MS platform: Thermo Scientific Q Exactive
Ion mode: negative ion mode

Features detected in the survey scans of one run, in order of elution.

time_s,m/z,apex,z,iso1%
276,298.914,4.0e4,-,-
276,137.027,3.9e4,-,-
277,99.006,1.2e5,-,-
277,166.984,1.0e5,-,-
277,78.986,9.9e4,-,-
277,135.031,5.4e4,-,-
277,194.940,4.9e4,-,-
277,241.001,3.9e4,-,-
277,112.015,3.7e4,-,-
279,146.082,5.3e4,-,-
279,77.969,4.0e4,-,-
282,159.009,6.2e4,-,-
283,196.994,2.5e5,-,-
285,221.031,3.8e4,-,-
286,156.005,4.9e4,-,-
288,105.989,4.9e4,-,-
288,119.035,4.3e4,-,-
291,95.010,8.5e4,-,-
292,235.953,2.9e5,-,-
292,158.126,6.2e4,-,-
292,278.000,6.2e4,-,-
292,137.024,5.5e4,-,-
294,124.051,1.7e5,-,-
295,158.125,7.1e4,-,-
297,156.998,6.3e4,-,-
298,209.045,1.7e5,-,-
298,176.983,4.5e4,-,-
301,205.062,2.0e5,1,9
301,134.973,6.3e4,-,-
303,221.104,9.8e4,-,-
303,94.951,9.1e4,-,-
303,157.997,7.7e4,-,-
303,95.010,5.6e4,-,-
303,147.032,5.4e4,-,-
303,168.066,5.1e4,-,-
303,156.991,4.6e4,-,-
304,193.072,4.8e4,-,-
304,250.145,4.3e4,-,-
305,109.041,3.4e5,-,-
305,219.175,3.0e5,1,14
305,136.040,1.5e5,-,-
305,146.966,1.0e5,-,-
305,147.066,9.7e4,-,-
305,247.120,9.1e4,-,-
305,224.803,5.2e4,-,-
305,207.089,4.0e4,-,-
307,105.038,1.2e5,-,-
307,74.962,4.9e4,-,-
308,86.025,1.9e5,-,-
308,156.001,1.0e5,-,-
308,136.991,5.6e4,-,-
310,119.947,1.2e5,-,-
310,121.944,3.8e4,-,-
311,327.077,1.1e5,-,-
311,286.912,6.6e4,-,-
311,80.965,5.5e4,-,-
313,210.932,3.0e5,-,-
313,209.934,7.2e4,-,-
314,250.982,1.9e5,-,-
314,252.979,7.5e4,-,-
314,128.035,4.0e4,-,-
316,223.029,1.6e5,-,-
316,312.908,1.2e5,1,28
316,331.150,8.2e4,-,-
316,110.025,7.9e4,-,-
316,305.114,6.9e4,-,-
316,242.176,4.7e4,-,-
316,190.037,4.3e4,-,-
316,330.156,4.2e4,-,-
317,335.125,2.6e5,1,16
317,184.061,9.2e4,-,-
317,155.027,7.0e4,-,-
317,227.023,4.3e4,-,-
319,371.101,1.8e5,1,19
319,225.026,1.2e5,-,-
319,71.013,6.2e4,-,-
319,74.033,3.8e4,-,-
320,152.884,4.1e4,-,-
322,173.004,3.0e5,-,-
322,210.034,4.3e4,-,-
323,128.999,3.2e5,-,-
323,329.153,2.7e5,-,-
323,136.892,1.7e5,-,-
323,98.967,1.1e5,-,-
323,169.833,9.2e4,-,-
323,207.047,5.5e4,-,-
323,150.886,4.4e4,-,-
323,212.031,4.2e4,-,-
325,96.970,2.6e5,-,-
325,276.978,2.5e5,1,16
325,130.996,2.0e5,-,-
325,167.837,1.0e5,-,-
325,275.982,6.9e4,-,-
325,97.965,6.0e4,-,-
325,135.895,5.6e4,-,-
325,160.030,4.1e4,-,-
325,266.078,3.8e4,-,-
326,329.923,9.1e4,-,-
326,283.084,7.6e4,-,-
326,337.071,6.5e4,-,-
